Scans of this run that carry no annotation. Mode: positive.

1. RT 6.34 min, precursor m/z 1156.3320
mz,intensity
184.0728,11
758.5657,75
759.5688,100
760.5707,67
761.5781,21
784.5815,20
785.5862,22
786.5917,5
808.5809,5
1156.3225,72

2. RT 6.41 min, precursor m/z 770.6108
mz,intensity
184.0735,13
579.5331,15
580.5356,19
581.5394,100
753.5491,9

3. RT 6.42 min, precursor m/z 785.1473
mz,intensity
86.0983,3
125.0006,7
184.0739,100
185.0763,15
782.0634,4
783.0680,4

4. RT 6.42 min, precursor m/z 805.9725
mz,intensity
184.0736,59
185.0764,6
623.4968,4
747.4880,4
784.5829,89
785.5872,100
786.5911,25

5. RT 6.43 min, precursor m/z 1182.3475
mz,intensity
184.0729,11
758.5664,19
759.5692,28
760.5746,16
761.5779,6
772.5842,3
784.5806,79
785.5829,68
786.5881,37
787.5925,14
796.5762,14
808.5835,3
1182.3323,100

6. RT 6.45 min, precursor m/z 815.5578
mz,intensity
184.0728,12
219.1717,4
478.3274,4
502.3251,3
504.3273,3
506.3512,2
524.3133,3
526.3225,2
528.3469,5
529.3345,1
545.3651,1
580.5309,4
601.5179,3
673.4205,1
674.4410,1
687.4394,2
742.4954,2
755.4579,3
757.5492,1
765.4565,1
784.5894,3
785.5864,4
786.5718,2
787.4542,2
796.5435,1
796.5873,1
798.5069,3
798.5403,1
798.5706,2
808.5724,1
808.6110,3
809.5921,3
810.5724,1
811.5720,1
811.6049,2
815.5552,100

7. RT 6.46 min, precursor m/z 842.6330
mz,intensity
184.0734,12
784.5824,100
842.6313,28

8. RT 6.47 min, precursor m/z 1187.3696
mz,intensity
184.0730,6
758.5689,4
772.5831,29
773.5853,3
782.5635,5
784.5825,100
785.5858,16
806.5636,38
807.5645,5
808.5851,11
809.5899,4
1187.3582,29

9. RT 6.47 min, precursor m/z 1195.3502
mz,intensity
184.0724,7
784.5837,69
785.5866,100
786.5911,65
787.5909,27
788.5945,3
808.5808,3
1195.3452,71

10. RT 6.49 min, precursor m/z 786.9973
mz,intensity
124.9999,5
184.0733,100
185.0763,41
186.0775,17
772.5830,9
784.0643,8
784.5811,10

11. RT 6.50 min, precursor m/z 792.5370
mz,intensity
184.0734,100
651.5308,7
758.5675,7
759.5728,5
782.5681,8
783.5684,5
784.5826,88
785.5871,5
790.0406,4

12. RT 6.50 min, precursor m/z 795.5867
mz,intensity
184.0729,8
579.5328,100
778.5563,15
784.5820,12
785.5864,3
786.5903,4
787.5910,3
795.5944,47

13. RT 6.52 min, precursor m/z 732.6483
mz,intensity
125.0001,3
184.0733,100
185.0762,26
714.5951,8
730.2563,4

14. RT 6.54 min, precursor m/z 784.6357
mz,intensity
86.0980,4
125.0002,9
184.0734,100
184.9621,6
496.3384,5
766.5695,3
782.0667,23

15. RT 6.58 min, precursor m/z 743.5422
mz,intensity
184.0729,100
185.0760,20
503.3298,4
601.5157,4
602.5197,53
734.5657,4
741.1895,6

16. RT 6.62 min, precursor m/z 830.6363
mz,intensity
184.0724,18
647.4980,7
743.5782,13
771.4841,8
772.5829,100

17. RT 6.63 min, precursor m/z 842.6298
mz,intensity
184.0733,19
784.5790,100

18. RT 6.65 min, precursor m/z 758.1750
mz,intensity
184.0734,100
185.0755,4

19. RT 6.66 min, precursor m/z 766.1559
mz,intensity
184.0730,54
341.3061,4
625.5170,100
760.5806,8

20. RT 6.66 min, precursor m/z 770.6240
mz,intensity
184.0733,100
185.0763,28
186.0774,12
760.5798,25
761.5861,56
762.5890,49
763.5933,19
768.1298,4

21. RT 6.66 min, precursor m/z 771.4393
mz,intensity
184.0735,100
185.0756,37
186.0773,21
187.0800,3
504.3431,5
577.5173,3
599.4977,6
723.4916,9
760.5778,91
761.5859,38
762.5856,43
763.5928,31
764.5967,12

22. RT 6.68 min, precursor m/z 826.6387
mz,intensity
184.0728,17
766.5938,17
768.5886,100
796.5707,3
826.6297,65

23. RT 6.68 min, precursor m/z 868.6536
mz,intensity
184.0729,11
810.5972,100
868.6429,30

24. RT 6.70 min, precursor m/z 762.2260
mz,intensity
124.9998,6
184.0733,100
185.0764,35
186.0777,10
760.1414,4

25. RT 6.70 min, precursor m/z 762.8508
mz,intensity
86.0979,3
125.0002,6
184.0734,100
185.0763,57
186.0779,31
760.1429,14

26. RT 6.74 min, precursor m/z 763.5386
mz,intensity
184.0744,100
185.0772,45
186.0784,33
187.0814,5
760.5842,3
761.1421,7

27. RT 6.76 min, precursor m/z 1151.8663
mz,intensity
184.0734,11
748.5803,5
749.5853,4
760.5776,100
761.5857,75
762.5941,4
782.5639,52
783.5661,25
783.6306,4
784.5812,4
794.5921,3
1151.8588,60

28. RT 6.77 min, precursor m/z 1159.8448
mz,intensity
184.0727,5
757.6308,1
760.5831,33
761.5854,26
762.5903,17
763.5939,7
764.5913,2
769.5995,2
782.5637,1
786.5947,3
787.6177,1
798.5967,6
799.6039,4
810.6030,1
834.5974,6
835.6010,3
1156.1158,2
1159.8439,100

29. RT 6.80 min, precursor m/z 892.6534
mz,intensity
184.0726,12
834.5964,100
892.6468,19

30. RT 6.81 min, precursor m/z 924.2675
mz,intensity
221.0842,2
223.0627,2
225.0480,1
268.9742,1
281.0529,4
295.0964,1
297.0793,1
341.0147,5
341.0399,1
355.0691,23
359.0292,2
371.1015,24
415.0342,2
429.0889,14
445.1172,13
447.0893,1
463.1423,1
503.1017,3
519.1358,5
577.1325,3
593.1481,1
651.1232,1
782.5645,2
836.6176,1
837.6250,1
889.2307,9
889.2913,3
906.6648,1
924.2661,100

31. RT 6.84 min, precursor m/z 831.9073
mz,intensity
184.0724,47
185.0742,3
649.5162,6
773.5071,8
786.5926,11
810.5960,100
811.6006,67
812.6016,11

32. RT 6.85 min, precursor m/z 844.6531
mz,intensity
184.0721,15
786.5988,100

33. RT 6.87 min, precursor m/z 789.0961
mz,intensity
124.9994,5
184.0731,100
185.0763,35
186.0776,15

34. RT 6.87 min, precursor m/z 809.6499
mz,intensity
184.0729,45
750.5076,2
786.6013,2
791.6376,2
809.6464,100

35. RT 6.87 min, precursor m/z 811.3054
mz,intensity
125.0001,7
184.0733,100
185.0759,29
808.9961,13

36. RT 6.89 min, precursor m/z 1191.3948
mz,intensity
184.0728,7
786.5986,100
787.5997,16
810.5977,49
811.5974,9

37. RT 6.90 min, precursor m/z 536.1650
mz,intensity
147.0648,11
149.0442,7
221.0844,8
223.0634,4
265.0194,4
281.0510,100
299.0615,23
326.9650,18
341.0174,14
344.9789,3
415.0357,32
503.1071,45
519.1396,36
536.1652,89

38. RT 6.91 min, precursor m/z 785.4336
mz,intensity
184.0731,100
185.0759,12
760.5848,4

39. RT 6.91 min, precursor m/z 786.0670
mz,intensity
124.9997,7
184.0728,100
524.3679,6
784.0720,16

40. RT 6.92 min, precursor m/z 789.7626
mz,intensity
184.0729,100
185.0759,49
186.0774,36
187.0803,5
786.5945,4
787.0655,9
787.6015,3

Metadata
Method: reversed phase LC-QTOF
Run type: pooled QC
Study: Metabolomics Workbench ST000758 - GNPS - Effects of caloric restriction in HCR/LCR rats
